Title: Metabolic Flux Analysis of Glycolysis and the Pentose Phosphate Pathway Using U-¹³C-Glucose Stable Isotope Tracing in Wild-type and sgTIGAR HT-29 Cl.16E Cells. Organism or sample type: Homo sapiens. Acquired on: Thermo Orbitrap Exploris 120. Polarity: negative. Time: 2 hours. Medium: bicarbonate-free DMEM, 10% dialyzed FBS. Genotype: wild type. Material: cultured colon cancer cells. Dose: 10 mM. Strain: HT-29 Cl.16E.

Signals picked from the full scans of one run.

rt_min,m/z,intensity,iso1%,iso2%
5.05,89.0244,2.9e5,-,-
5.05,203.0231,2.0e5,-,-
5.06,143.9915,7.6e5,-,-
5.07,119.9470,2.2e5,-,-
5.08,78.9590,2.7e5,-,-
5.08,265.0330,1.8e5,-,-
5.08,201.0255,1.3e6,-,-
5.08,91.0504,2.7e5,-,-
5.09,128.0353,2.3e5,-,-
5.09,114.0561,4.2e5,-,-
5.09,152.9958,2.8e5,-,-
5.09,502.9901,2.2e5,-,-
5.10,154.0622,9.1e5,-,-
5.10,460.0578,5.1e5,15,-
5.10,542.0608,4.7e5,17,-
5.10,624.0640,2.9e5,23,-
5.10,203.0230,2.0e5,-,-
5.10,134.0472,2.4e5,-,-
5.10,420.9870,2.3e5,-,-
5.11,114.0561,7.4e5,-,-
5.11,185.0567,6.4e5,10,-
5.11,697.0956,4.7e5,-,-
5.11,158.0459,3.4e5,-,-
5.11,128.0354,2.8e5,-,-
5.11,536.0640,2.3e5,-,-
5.11,187.0635,2.0e5,-,-
5.11,167.0462,2.0e5,-,-
5.11,115.0594,1.7e5,-,-
5.11,378.0547,6.1e5,11,-
5.11,195.0510,4.5e5,-,-
5.11,473.0682,3.1e5,17,-
5.11,313.9739,2.9e5,-,-
5.11,555.0713,2.2e5,-,-
5.11,167.9972,1.9e5,-,-
5.11,637.0750,1.8e5,-,-
5.11,78.9581,1.7e5,-,-
5.12,152.9959,1.6e6,4,-
5.12,688.1242,1.4e6,21,6
5.12,78.9589,1.2e6,-,-
5.12,533.0895,1.1e6,15,-
5.12,925.1620,5.9e5,23,-
5.12,770.1274,5.4e5,25,-
5.12,236.0305,3.9e5,-,-
5.12,666.1425,3.8e5,19,-
5.12,89.0244,3.7e5,-,-
5.12,852.1304,3.7e5,21,-
5.12,903.1810,2.9e5,25,-
5.12,429.1044,2.7e5,-,-
5.12,467.0604,2.4e5,-,-
5.12,171.0064,1.7e5,-,-
5.12,759.2440,1.7e6,31,11
5.12,615.0925,8.1e5,17,5
5.12,400.0367,3.7e5,-,-
5.12,215.0457,3.7e5,16,-
5.12,74.0248,3.6e5,-,-
5.12,556.1647,3.3e5,17,-
5.12,779.0987,2.8e5,32,-
5.12,318.0336,2.0e5,-,-
5.12,934.1335,1.9e5,26,-
5.13,202.0788,7.5e5,18,-
5.13,201.0711,6.1e5,7,-
5.13,112.0517,5.0e5,-,-
5.13,568.2050,5.0e5,10,-
5.13,165.0405,3.0e5,-,-
5.13,435.1731,2.9e5,22,-
5.13,688.2069,2.2e5,-,-
5.13,134.8947,1.2e6,-,-
5.13,272.0072,8.2e5,-,-
5.13,580.1648,5.7e5,17,31
5.13,203.0867,4.6e5,-,-
5.13,136.8917,3.5e5,-,-
5.13,509.0450,2.7e5,-,-
5.13,274.0043,2.6e5,-,-
5.13,92.9280,2.2e5,-,-
5.13,389.1258,1.8e5,-,-
5.13,746.0829,1.7e5,-,-
5.13,607.1839,7.2e5,21,8
5.13,134.0473,2.5e5,-,-
5.14,416.1448,3.3e5,-,-
5.14,338.9837,1.7e5,-,-
5.16,201.0255,1.5e6,-,-
5.16,143.9915,6.8e5,-,-
5.16,119.9470,2.3e5,-,-
5.17,116.9725,4.2e5,-,-
5.18,143.9915,7.5e5,3,-
5.18,551.0324,3.1e5,-,-
5.18,656.9967,3.1e5,-,-
5.18,305.0231,8.5e5,-,-
5.18,387.0262,6.5e5,13,-
5.18,410.9874,3.9e5,-,-
5.18,738.9999,1.8e5,-,-
5.18,427.0187,1.8e5,14,-
5.18,116.9286,8.9e5,-,-
5.19,574.9936,3.2e5,-,-
5.19,89.0244,2.9e5,-,-
5.19,492.9905,2.6e5,14,-
5.19,119.9470,2.2e5,-,-
5.19,116.9725,4.4e5,-,-
5.19,633.0354,2.3e5,-,-
5.19,328.9843,2.0e5,-,-
